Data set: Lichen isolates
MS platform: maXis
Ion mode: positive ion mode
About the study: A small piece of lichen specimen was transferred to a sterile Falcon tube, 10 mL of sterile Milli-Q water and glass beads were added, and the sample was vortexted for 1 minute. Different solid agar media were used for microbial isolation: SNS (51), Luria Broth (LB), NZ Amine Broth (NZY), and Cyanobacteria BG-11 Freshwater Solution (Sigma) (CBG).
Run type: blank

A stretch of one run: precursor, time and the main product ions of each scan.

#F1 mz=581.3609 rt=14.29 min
Mass;INTENSITY
581.3657;1000
268.8905;62
469.2240;60
347.1706;58
509.0124;57
579.5261;57
303.1483;53
503.7498;52
441.3427;50
103.8576;49

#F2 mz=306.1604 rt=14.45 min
Mass;INTENSITY
306.1590;1000
149.0243;400
304.2996;242
189.8804;233
223.1609;233
203.9291;223
248.1103;218
151.9910;200
263.1381;186
193.0889;181

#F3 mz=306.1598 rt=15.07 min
Mass;INTENSITY
306.1592;1000
149.0215;960
131.0827;303
291.0588;303
163.8748;293
161.8100;263
258.7878;242
219.9896;232
285.0494;227
304.2959;207

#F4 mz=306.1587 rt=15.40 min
Mass;INTENSITY
306.1578;1000
149.0271;418
52.9344;394
117.8704;394
224.2862;385
168.8887;369
304.1294;369
304.2093;369
239.8688;361
188.2410;344

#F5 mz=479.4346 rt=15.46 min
Mass;INTENSITY
479.4374;1000
461.4276;610
462.4323;227
226.1434;137
422.3589;134
197.1733;98
126.1137;91
421.3550;86
137.1678;82
225.1456;77

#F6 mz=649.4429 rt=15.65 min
Mass;INTENSITY
649.4501;1000
531.7349;72
533.8068;72
572.2755;64
575.5034;64
220.0383;60
594.6053;60
510.8595;58
576.9893;58
226.9651;57

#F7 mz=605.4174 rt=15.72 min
Mass;INTENSITY
605.4225;1000
504.2281;78
376.0351;75
541.8524;75
265.9646;74
129.9846;72
586.1669;72
375.2135;69
273.0811;67
346.7888;67

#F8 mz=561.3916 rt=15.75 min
Mass;INTENSITY
561.3984;1000
487.9025;97
254.0968;78
158.9660;74
175.0986;70
161.0972;69
269.8806;69
253.8794;64
309.1873;64
235.0908;63

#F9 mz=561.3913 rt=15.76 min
Mass;INTENSITY
561.3951;1000
226.9471;109
137.1095;93
263.3191;80
217.1075;72
404.4971;65
457.7704;65
198.1582;63
427.2818;62
559.0215;62

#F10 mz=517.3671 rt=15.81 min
Mass;INTENSITY
517.3679;1000
431.7611;60
213.1169;59
268.8519;58
179.0657;57
175.1298;53
301.1379;53
173.0761;52
193.1165;51
237.1179;50

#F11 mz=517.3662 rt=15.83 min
Mass;INTENSITY
517.3718;1000
143.0162;46
192.1029;46
264.1821;41
362.9093;40
299.0694;39
457.3318;39
475.1967;39
134.1011;37
222.8817;36

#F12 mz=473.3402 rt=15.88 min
Mass;INTENSITY
473.3452;1000
162.9111;66
450.9789;65
470.3709;57
381.4699;54
193.9726;50
191.0317;47
156.9884;45
457.7542;45
416.3033;44

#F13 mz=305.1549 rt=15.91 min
Mass;INTENSITY
305.1562;1000
303.1172;81
118.8971;63
149.0318;63
216.0151;63
235.1791;62
180.0874;56
196.2326;56
238.1461;56
78.0386;52

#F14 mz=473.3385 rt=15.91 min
Mass;INTENSITY
473.3432;1000
191.1140;73
310.2133;71
329.1503;70
471.3693;63
135.0016;59
193.8311;59
230.1789;55
462.5140;52
327.0449;51

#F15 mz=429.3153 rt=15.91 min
Mass;INTENSITY
429.3192;1000
226.9490;146
257.9021;71
111.1223;67
366.1928;67
388.9461;66
358.2194;60
382.3369;59
123.1159;55
261.2852;55

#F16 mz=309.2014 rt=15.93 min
Mass;INTENSITY
309.2033;1000
245.0880;35
198.8311;31
244.1324;31
306.9580;31
222.1535;29
290.8893;29
275.8737;28
303.8658;28
307.2038;27

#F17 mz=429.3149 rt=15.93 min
Mass;INTENSITY
429.3170;1000
226.9514;101
426.6523;82
140.0711;78
260.0253;68
416.7330;61
155.0217;55
362.9281;54
311.2867;53
424.3204;53

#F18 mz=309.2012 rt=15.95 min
Mass;INTENSITY
309.2039;1000
307.1562;137
221.1532;86
239.1669;58
119.0860;53
60.9575;51
239.9957;51
149.0367;47
184.1918;47
209.1178;47

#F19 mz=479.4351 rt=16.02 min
Mass;INTENSITY
479.4388;1000
461.4266;434
462.4234;212
421.3474;203
321.3262;145
225.1401;135
292.2626;85
423.3749;84
422.3677;79
195.7701;76

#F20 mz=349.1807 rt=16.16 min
Mass;INTENSITY
349.1824;1000
281.9231;127
298.2300;113
258.9513;109
206.9902;100
234.8097;95
347.2222;82
279.1794;80
159.0823;76
151.0918;75

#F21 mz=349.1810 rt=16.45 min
Mass;INTENSITY
349.1807;1000
209.9962;108
299.2757;102
317.2919;81
185.9270;78
172.1165;76
168.9508;70
264.9330;70
289.1504;70

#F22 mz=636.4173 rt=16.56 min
Mass;INTENSITY
636.4196;1000
430.9221;194
633.4149;194
355.2872;104
362.9211;99
434.8069;86
516.3312;86
634.4156;84
634.6676;84
226.9431;82

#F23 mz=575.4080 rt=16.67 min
Mass;INTENSITY
575.4129;1000
529.5026;123
146.1087;113
311.0168;110
353.2082;98
421.1210;96
314.7415;92
573.4760;87
559.5256;83
572.3522;81

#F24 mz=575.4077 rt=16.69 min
Mass;INTENSITY
575.4126;1000
226.9429;82
407.3158;82
530.6978;81
123.0915;76
270.9700;76
565.4109;74
466.6747;72
265.9609;70
573.3468;69

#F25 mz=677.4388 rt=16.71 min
Mass;INTENSITY
677.4458;1000
675.4476;142
675.6222;122
537.4167;118
158.9551;113
428.9857;103
374.9001;101
675.9090;101
540.3506;99
637.4283;94

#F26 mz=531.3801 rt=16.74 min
Mass;INTENSITY
531.3835;1000
529.4486;80
176.1216;75
239.1143;65
458.8226;65
166.0889;64
498.3187;62
123.1202;58
274.0750;57
483.3664;57

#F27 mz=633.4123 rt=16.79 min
Mass;INTENSITY
633.4194;1000
396.2138;185
438.2236;171
362.9289;164
495.8703;104
594.5277;102
226.9445;98
629.8577;98
312.8972;96
498.9012;94

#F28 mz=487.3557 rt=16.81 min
Mass;INTENSITY
487.3590;1000
330.8571;58
433.4966;48
455.6996;48
135.0179;46
302.6844;46
300.0516;45
272.8577;42
485.2200;41
333.0910;40

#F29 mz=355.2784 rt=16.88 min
Mass;INTENSITY
355.2817;1000
288.9240;124
315.1510;89
334.2649;80
215.2581;75
135.1172;65
270.2924;64
139.9958;63
215.0566;59
131.1011;57

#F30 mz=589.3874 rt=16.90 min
Mass;INTENSITY
589.3887;1000
334.2364;185
574.4279;172
555.3527;132
554.8508;116
173.0767;98
352.2502;98
535.5745;95
124.0054;91
157.0007;88

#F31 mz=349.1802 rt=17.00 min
Mass;INTENSITY
349.1829;1000
244.2290;85
341.2845;80
257.1515;77
250.8613;70
216.0707;66
238.9176;66
329.2260;58
157.1525;55
191.0617;52

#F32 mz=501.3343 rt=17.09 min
Mass;INTENSITY
501.3384;1000
226.9496;157
437.2469;116
298.6777;90
449.3826;88
319.0501;78
468.2810;76
201.0859;74
320.8578;74
168.8762;73

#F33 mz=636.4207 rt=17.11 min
Mass;INTENSITY
636.4199;1000
226.9513;336
430.9072;251
438.2269;206
633.4092;152
362.9259;132
634.9183;117
210.1177;113
379.1795;109
536.4084;109

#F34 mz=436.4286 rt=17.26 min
Mass;INTENSITY
357.3546;1000
358.3596;287
339.3433;122
434.7482;117
143.1228;109
359.3577;99
231.9637;97
291.2323;97
237.1578;95
319.3161;95

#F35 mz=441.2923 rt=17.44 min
Mass;INTENSITY
441.2983;1000
438.4083;96
424.8172;86
439.2682;81
123.1226;70
438.2344;59
305.0017;56
438.7790;56
439.3578;56
249.1966;53

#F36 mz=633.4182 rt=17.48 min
Mass;INTENSITY
633.4100;1000
396.2166;771
438.2305;771
430.9213;724
521.5913;533
173.0826;514
570.3260;514
607.0125;495
615.5897;467
631.3583;448

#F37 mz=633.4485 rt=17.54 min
Mass;INTENSITY
633.4474;1000
158.9646;199
226.9467;154
631.4041;134
305.1617;113
613.3688;113
504.9301;110
629.4886;100
360.8839;97
625.1168;93

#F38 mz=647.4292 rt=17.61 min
Mass;INTENSITY
647.4324;1000
508.9448;133
510.1983;83
591.4208;80
213.1897;75
644.4200;75
519.2791;73
645.4577;70
621.8158;67
643.7649;67

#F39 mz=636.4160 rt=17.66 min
Mass;INTENSITY
636.4225;1000
430.9086;181
396.2113;167
633.4212;166
438.2251;117
397.2119;113
226.9521;96
351.3291;88
600.8926;88
261.8518;86

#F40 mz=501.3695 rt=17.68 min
Mass;INTENSITY
501.3763;1000
226.9555;195
428.5009;105
423.2517;98
162.9085;93
414.8344;88
218.9239;83
380.4480;83
239.1024;80
250.1716;78

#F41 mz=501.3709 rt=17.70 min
Mass;INTENSITY
501.3758;1000
226.9519;82
441.3039;74
499.3695;64
468.9615;47
362.9093;46
430.4396;46
401.2139;45
468.8538;43
483.2535;43

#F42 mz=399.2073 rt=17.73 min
Mass;INTENSITY
399.2099;1000
314.7802;43
149.0658;36
243.0640;32
269.9425;30
119.0860;29
223.0393;29
57.0412;28
150.1260;28
167.9977;28

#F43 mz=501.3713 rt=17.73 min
Mass;INTENSITY
501.3748;1000
441.2876;101
226.9505;95
492.9091;78
400.9027;73
400.4007;72
400.2113;70
184.8975;68
426.3198;65
351.1649;63

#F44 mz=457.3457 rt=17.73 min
Mass;INTENSITY
457.3475;1000
455.3192;112
436.3727;74
393.2048;73
288.1397;72
414.2910;70
261.7648;66
107.9645;65
358.0273;59
455.1852;59

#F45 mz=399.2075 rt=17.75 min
Mass;INTENSITY
399.2091;1000
397.3211;44
137.0815;42
381.2944;42
361.2694;40
124.0363;40
386.1093;36
83.9341;34
319.3091;34
112.0578;33

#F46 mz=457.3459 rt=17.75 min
Mass;INTENSITY
457.3495;1000
455.4398;85
133.0981;81
153.1244;80
217.1055;67
130.8869;61
439.8845;61
381.3643;57
411.8759;51
441.3217;51

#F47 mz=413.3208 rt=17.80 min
Mass;INTENSITY
413.3231;1000
411.3102;146
173.1390;91
349.1949;85
404.1246;85
343.2245;83
351.1421;80
371.1604;80
357.3530;78
139.0623;76

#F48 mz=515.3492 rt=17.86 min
Mass;INTENSITY
515.3544;1000
512.9586;114
483.3059;66
334.7020;53
244.0768;51
427.5045;50
159.9674;49
414.1901;48
500.2986;47
271.1114;46

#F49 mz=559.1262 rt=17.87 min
Mass;INTENSITY
559.1274;1000
335.2484;89
422.2900;79
312.8448;73
551.8781;73
481.3957;70
300.2688;66
521.2773;61
557.4433;60
288.9107;57

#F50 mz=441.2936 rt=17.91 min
Mass;INTENSITY
441.2977;1000
201.0574;44
438.4076;32
438.7791;28
439.3779;27
284.9894;22
319.9283;22
422.3428;22
171.1545;21
315.1616;21

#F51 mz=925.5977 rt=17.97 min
Mass;INTENSITY
922.0069;1000
923.0233;473
925.6010;244
924.0162;148
636.4239;134
677.9615;97
388.8479;86
599.3675;83
387.1863;81
158.9698;79

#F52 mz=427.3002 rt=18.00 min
Mass;INTENSITY
427.3012;1000
226.9506;103
425.2182;80
173.1028;64
356.2675;58
183.1293;54
342.2122;54
414.2187;54
264.2894;53
418.1288;53

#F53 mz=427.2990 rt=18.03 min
Mass;INTENSITY
427.3033;1000
226.9512;67
411.2988;64
340.2265;62
425.3317;62
378.0139;60
288.9276;56
353.3129;56
150.9380;54
107.0728;53

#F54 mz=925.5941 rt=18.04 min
Mass;INTENSITY
922.0073;1000
923.0047;353
925.5861;246
226.9553;146
581.8381;96
903.3307;96
388.8756;88
330.2490;85
369.2042;85
673.8843;83

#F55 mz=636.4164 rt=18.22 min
Mass;INTENSITY
636.4224;1000
633.4242;251
438.2303;156
396.2188;133
615.5698;131
439.2394;125
633.5959;123
157.1231;121
310.3049;119
166.1200;106

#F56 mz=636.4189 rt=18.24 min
Mass;INTENSITY
636.4200;1000
438.2278;210
633.4256;178
420.2178;159
362.9506;131
633.6004;125
158.9661;121
634.4457;110
566.8660;88
235.1549;85

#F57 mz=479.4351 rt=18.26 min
Mass;INTENSITY
479.4402;1000
441.2971;314
461.4243;301
462.4238;171
321.3257;133
225.1388;99
477.4308;99
422.3483;94
375.2368;85
233.0658;84

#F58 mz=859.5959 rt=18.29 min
Mass;INTENSITY
441.2959;1000
442.3059;414
430.9185;162
241.8554;128
349.1873;126
242.8531;119
441.0419;113
170.9984;111
397.2250;109
362.9210;107

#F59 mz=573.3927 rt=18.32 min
Mass;INTENSITY
573.3964;1000
570.3534;192
190.9051;117
152.0527;106
226.9505;104
175.1355;102
242.9929;100
157.0832;94
530.4789;94
180.9915;92

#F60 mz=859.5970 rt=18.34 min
Mass;INTENSITY
441.2948;1000
442.3030;170
226.9543;127
636.4321;127
503.4778;118
855.6779;106
294.9251;102
443.8931;98
837.8340;96
562.4862;95

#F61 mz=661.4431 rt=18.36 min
Mass;INTENSITY
661.4515;1000
592.4807;93
591.4943;84
590.4876;73
232.9866;65
523.4241;65
164.9036;63
253.1553;55
627.5575;55
247.1178;54

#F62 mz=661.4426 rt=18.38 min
Mass;INTENSITY
661.4485;1000
591.4924;158
659.6141;79
590.4970;64
419.5053;54
427.3194;54
571.3243;53
657.6119;52
592.4921;51
160.9962;50

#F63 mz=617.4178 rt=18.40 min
Mass;INTENSITY
617.4193;1000
614.4381;337
173.0816;211
615.4497;192
614.8965;167
615.4938;154
613.8741;117
441.3008;94
337.8626;84
328.9156;83

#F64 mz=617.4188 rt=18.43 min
Mass;INTENSITY
617.4228;1000
614.4375;121
615.4406;100
615.5838;80
613.8911;66
280.2245;55
356.2257;52
321.1472;48
441.3052;47
303.1484;41

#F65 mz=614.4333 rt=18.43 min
Mass;INTENSITY
356.2152;1000
611.8564;617
164.2066;605
265.9711;593
299.0627;580
374.2426;580
430.3361;580
468.3020;580
611.3591;580
223.1404;568

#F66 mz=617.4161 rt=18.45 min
Mass;INTENSITY
617.4230;1000
614.4395;230
615.4435;144
614.8586;88
356.2201;70
613.8839;68
263.2483;59
173.0817;56
537.8848;55
615.5734;55

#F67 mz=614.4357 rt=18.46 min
Mass;INTENSITY
614.4335;1000
356.2226;414
269.1454;370
304.9741;364
225.1967;340
578.5927;309
610.9118;302
400.2377;290
491.4434;290
484.3347;284

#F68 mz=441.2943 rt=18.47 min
Mass;INTENSITY
441.2972;1000
438.4136;111
439.4257;72
439.3957;66
371.1506;39
438.2440;35
439.3797;29
358.7397;25
124.9470;23
421.3615;23

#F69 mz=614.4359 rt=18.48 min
Mass;INTENSITY
614.4450;1000
374.2390;467
604.4160;297
263.2559;282
356.2286;272
594.6887;272
481.8937;267
280.2355;261
299.1490;261
223.0660;251

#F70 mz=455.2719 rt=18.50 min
Mass;INTENSITY
455.2733;1000
435.3673;142
453.4269;140
271.1375;105
175.0208;103
315.1524;99
385.1687;95
425.5067;95
156.1415;91
213.9811;91

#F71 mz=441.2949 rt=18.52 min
Mass;INTENSITY
441.3004;1000
438.4081;127
439.4130;121
439.3696;59
439.3814;48
421.3578;39
399.2658;38
371.1578;37
422.3573;36
286.8569;34

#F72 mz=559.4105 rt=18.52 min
Mass;INTENSITY
559.4126;1000
450.2138;84
555.8583;83
217.1037;81
423.2917;81
128.8907;78
413.3026;78
424.3735;78
129.9935;75
221.0105;73

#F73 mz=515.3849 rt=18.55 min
Mass;INTENSITY
515.3926;1000
513.4021;228
129.9867;151
226.9491;125
196.9914;98
290.8043;86
233.1230;85
250.9241;80
309.8905;80
394.2232;76

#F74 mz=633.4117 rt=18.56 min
Mass;INTENSITY
631.4119;1000
438.2272;590
396.2119;576
226.9496;554
247.1331;475
633.4198;410
377.2242;403
174.0831;396
395.9322;396
629.4775;396

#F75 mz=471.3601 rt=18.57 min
Mass;INTENSITY
471.3617;1000
469.3817;93
291.8882;70
419.1703;68
265.9513;57
469.2998;57
184.9758;52
111.0425;50
355.9662;48
145.0040;47

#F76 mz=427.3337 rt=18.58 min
Mass;INTENSITY
427.3375;1000
385.2341;103
174.0753;73
226.9518;69
117.0723;65
184.9785;62
291.2255;62
425.2721;62
172.0461;53
145.8272;52

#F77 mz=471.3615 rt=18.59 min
Mass;INTENSITY
471.3645;1000
469.3783;104
265.9606;68
469.3292;54
119.0316;54
452.8651;49
441.8360;48
455.3462;47
302.9021;47
428.9289;45

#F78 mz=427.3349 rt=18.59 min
Mass;INTENSITY
427.3352;1000
386.2293;75
371.1453;68
423.3781;68
202.9327;64
418.0913;64
210.1261;61
218.7823;58
215.8804;57
400.4800;57

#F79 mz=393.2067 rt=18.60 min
Mass;INTENSITY
393.2059;1000
391.2416;119
391.2803;107
373.2418;105
391.3459;105
225.2203;96
179.1057;86
251.2049;82
156.8260;76
255.9463;76

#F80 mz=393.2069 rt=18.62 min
Mass;INTENSITY
393.2072;1000
361.3036;83
384.8550;76
391.2387;69
175.1485;62
251.1609;61
354.0314;61
364.2491;60
383.8444;60
149.0207;57

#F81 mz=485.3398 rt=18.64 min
Mass;INTENSITY
485.3434;1000
442.2992;293
441.3015;179
451.2530;97
481.3122;93
385.3197;90
307.7154;87
482.2814;87
481.8189;85
322.3304;81

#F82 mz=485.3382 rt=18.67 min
Mass;INTENSITY
485.3451;1000
442.3082;123
441.2954;120
482.4457;116
250.9401;91
481.8015;89
416.7740;85
451.3714;80
469.4008;79
115.9703;77

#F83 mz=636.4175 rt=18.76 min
Mass;INTENSITY
636.4232;1000
634.6162;178
633.4228;173
634.4376;104
420.2149;97
362.9260;95
435.9443;93
270.1484;92
445.8824;86
598.3627;86

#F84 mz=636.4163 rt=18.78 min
Mass;INTENSITY
636.4237;1000
633.4212;209
438.2309;207
396.2297;126
634.6042;103
633.6154;99
276.9495;80
485.0970;80
605.3947;80
481.3078;77

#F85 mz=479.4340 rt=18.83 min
Mass;INTENSITY
479.4362;1000
461.4256;352
441.2980;186
421.3621;178
321.3298;167
462.4329;162
477.4178;144
463.4350;132
424.3889;111
225.1399;89

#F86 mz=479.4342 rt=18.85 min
Mass;INTENSITY
479.4362;1000
462.4246;196
461.4261;189
321.3264;160
441.2963;116
421.3575;107
423.3621;96
225.1399;91
422.3536;85
167.0782;77

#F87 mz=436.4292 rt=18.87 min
Mass;INTENSITY
357.3558;1000
339.3445;288
358.3581;243
319.2999;132
301.2960;130
340.3385;127
149.0246;109
359.3616;101
109.0986;95
283.2862;95

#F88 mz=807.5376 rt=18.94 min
Mass;INTENSITY
807.5405;1000
636.4153;140
207.1335;125
255.1381;123
637.4410;122
375.3133;104
501.4426;102
511.2913;102
158.9643;95
163.1446;93

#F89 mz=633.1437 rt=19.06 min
Mass;INTENSITY
633.1482;1000
631.4374;281
631.5002;140
561.4797;100
630.4959;82
153.0851;81
129.9846;77
221.1765;75
401.9155;73
278.1597;71

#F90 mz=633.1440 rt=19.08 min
Mass;INTENSITY
633.1470;1000
631.4477;243
631.5306;89
396.2117;82
158.9672;73
629.5362;55
375.3449;54
434.9815;54
631.0181;53
375.2678;52

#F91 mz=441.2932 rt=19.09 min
Mass;INTENSITY
441.2988;1000
438.4076;350
438.2488;169
439.4128;147
148.8085;95
422.3642;94
439.2403;82
439.7585;79
224.1407;75
277.1419;72

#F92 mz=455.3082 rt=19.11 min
Mass;INTENSITY
455.3129;1000
452.3089;45
413.2618;39
413.8504;35
453.4276;35
453.3109;32
220.9520;31
305.0092;31
394.7859;31
452.7952;31

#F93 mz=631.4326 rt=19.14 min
Mass;INTENSITY
631.4376;1000
628.5660;156
562.4919;128
489.4868;113
592.8752;113
337.1574;111
175.1330;99
201.7894;95
371.0966;94
146.1209;92

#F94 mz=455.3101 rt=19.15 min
Mass;INTENSITY
455.3118;1000
453.2957;50
452.4301;44
452.2979;40
437.3517;38
397.3648;36
452.7933;34
453.4226;34
268.1273;27
313.6793;27

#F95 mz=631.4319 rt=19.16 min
Mass;INTENSITY
173.0737;1000
561.4875;859
562.5103;729
326.0269;635
561.5421;612
452.8737;577
241.0048;565
525.3746;565
564.4890;565
145.0999;553

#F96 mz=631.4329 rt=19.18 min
Mass;INTENSITY
631.4343;1000
561.4922;160
628.5797;121
628.4499;118
159.1150;93
628.5067;90
173.0825;85
374.2539;82
359.1201;74
629.5363;74

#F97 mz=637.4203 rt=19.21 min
Mass;INTENSITY
634.4421;1000
438.2251;800
310.2029;644
617.5622;633
109.1048;611
536.5812;589
437.4253;533
420.2201;522
424.1954;522
167.1424;500

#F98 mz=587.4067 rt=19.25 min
Mass;INTENSITY
587.4096;1000
554.3487;58
515.3993;52
518.0460;52
571.4708;51
469.7886;50
543.4420;49
158.9618;48
382.2469;48
585.3796;48

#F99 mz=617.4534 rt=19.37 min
Mass;INTENSITY
617.4566;1000
614.4449;453
615.4517;232
173.0737;186
614.3818;158
263.2468;147
596.4171;125
217.0987;114
551.1733;114
157.1154;112

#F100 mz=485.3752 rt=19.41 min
Mass;INTENSITY
485.3761;1000
441.2997;281
442.2982;129
337.1451;125
425.3758;125
436.8974;117
483.3715;111
356.2787;107
482.3179;105
483.7833;99

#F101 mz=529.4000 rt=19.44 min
Mass;INTENSITY
529.4005;1000
527.3855;101
483.3885;94
457.8982;92
363.2848;88
471.3734;88
526.2988;88
219.7461;87
414.0843;81
149.0439;79

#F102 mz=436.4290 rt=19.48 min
Mass;INTENSITY
357.3536;1000
358.3576;281
301.2955;188
375.3571;133
315.3108;97
359.3477;94
421.3660;89
127.8535;84
153.1688;81
351.1537;79

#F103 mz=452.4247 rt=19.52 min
Mass;INTENSITY
449.3621;1000
277.2209;734
385.1774;684
411.0402;646
339.9729;633
434.1676;633
317.9342;570
381.2866;570
396.3479;570
183.0939;557

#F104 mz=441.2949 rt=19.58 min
Mass;INTENSITY
441.2995;1000
438.4175;431
439.4218;215
422.3639;130
421.3719;127
439.3798;127
438.2341;122
383.3146;120
226.9564;104
372.1627;102

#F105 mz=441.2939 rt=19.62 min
Mass;INTENSITY
441.2967;1000
438.4076;201
439.2479;183
438.2662;147
439.1688;137
439.3710;135
439.4179;131
118.0738;103
146.1183;98
359.3503;94

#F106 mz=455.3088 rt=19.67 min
Mass;INTENSITY
455.3129;1000
243.9457;64
198.9741;61
452.3735;56
416.9521;53
288.9574;52
453.3688;52
359.0480;50
414.2742;49
134.0872;47

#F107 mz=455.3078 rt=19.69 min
Mass;INTENSITY
455.3116;1000
453.4176;97
100.0693;75
413.2628;67
301.9626;60
453.7755;60
146.0340;57
127.1118;55
214.9631;54
415.2635;53

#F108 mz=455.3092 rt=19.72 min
Mass;INTENSITY
455.3126;1000
413.2649;361
453.2998;117
414.2620;85
396.3688;71
447.2963;68
398.3963;67
435.3384;63
437.3840;63
290.3401;54

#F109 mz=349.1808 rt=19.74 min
Mass;INTENSITY
349.1830;1000
321.2188;48
267.1476;41
127.1592;35
291.1649;35
206.0039;33
237.1093;33
183.0457;31
167.1991;29
343.9041;29

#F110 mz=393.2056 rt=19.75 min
Mass;INTENSITY
393.2082;1000
149.0225;161
150.0247;138
391.2000;118
151.0065;89
350.2596;84
327.1496;77
354.9837;68
129.8305;63
270.7315;61

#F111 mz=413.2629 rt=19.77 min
Mass;INTENSITY
413.2636;1000
371.1551;208
281.9704;82
406.8468;81
357.3576;76
279.8222;71
301.1292;71
317.2820;71
226.9384;70
392.9724;67

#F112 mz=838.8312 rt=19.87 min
Mass;INTENSITY
226.9512;1000
636.4169;346
566.8856;330
158.9633;304
634.8696;292
430.9102;281
702.8605;201
294.9413;147
772.3798;122
265.9740;107

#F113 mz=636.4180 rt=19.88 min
Mass;INTENSITY
636.4259;1000
226.9509;524
430.9140;476
158.9640;348
362.9254;300
633.4148;128
498.9062;117
159.9653;87
569.2945;76
420.2130;70

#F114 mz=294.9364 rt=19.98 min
Mass;INTENSITY
158.9638;1000
226.9503;648
293.1370;106
237.0999;67
119.1316;66
158.9982;66
64.0764;63
141.1309;63
149.0221;60
159.9647;55

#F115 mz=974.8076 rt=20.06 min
Mass;INTENSITY
226.9500;1000
430.9160;683
838.8436;536
362.9240;471
498.9030;457
906.8215;417
158.9659;271
974.8112;242
770.8638;214
566.8870;210

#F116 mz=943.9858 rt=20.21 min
Mass;INTENSITY
934.8256;1000
232.9332;884
591.3483;826
872.0385;826
289.9227;754
794.6266;739
235.0935;681
175.9052;667
474.8539;652
221.8636;638

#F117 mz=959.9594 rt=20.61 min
Mass;INTENSITY
959.9702;1000
852.6632;76
918.4850;67
887.4458;65
943.7065;64
957.9732;64
158.9618;60
261.0373;60
858.0068;60
